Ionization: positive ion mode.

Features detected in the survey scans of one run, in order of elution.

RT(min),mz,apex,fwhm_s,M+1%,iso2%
15.45,642.550,2.3e1,5,-,-
15.45,485.254,2.2e1,6,-,-
15.45,716.141,1.2e1,3,-,-
15.46,182.960,3.8e1,5,-,-
15.46,616.549,3.3e1,3,-,-
15.46,532.445,2.8e1,9,-,-
15.46,605.543,2.3e1,4,-,-
15.46,113.516,1.1e1,2,-,-
15.47,538.495,5.6e1,16,-,-
15.47,862.415,3.3e1,11,-,-
15.47,581.549,2.8e1,4,-,-
15.47,117.963,2.2e1,9,-,-
15.47,167.986,2.0e1,4,-,-
15.47,110.020,1.6e1,9,-,-
15.48,115.970,4.9e1,16,-,-
15.48,610.568,4.3e1,3,-,-
15.48,649.597,2.8e1,4,-,-
15.48,635.588,2.3e1,6,-,-
15.48,708.663,1.7e1,4,-,-
15.48,967.438,1.6e1,4,-,-
15.48,542.424,1.1e1,5,-,-
15.48,574.492,3.9e1,15,-,-
15.48,534.458,3.2e1,16,-,-
15.48,539.491,2.3e1,4,-,-
15.48,678.652,2.1e1,5,-,-
15.48,686.599,2.0e1,4,-,-
15.48,835.336,1.3e1,6,-,-
15.48,609.150,1.1e1,5,-,-
15.48,863.406,1.1e1,3,-,-
15.48,226.947,9.1e0,4,-,-
15.49,554.511,4.4e1,5,-,-
15.49,562.492,4.1e1,4,-,-
15.49,602.515,3.1e1,4,-,-
15.49,597.548,2.3e1,6,-,-
15.49,645.565,2.2e1,4,-,-
15.49,577.498,2.1e1,4,-,-
15.50,182.962,4.0e1,6,-,-
15.50,165.992,3.5e1,10,-,-
15.50,413.244,2.7e1,6,-,-
15.50,572.477,2.4e1,8,-,-
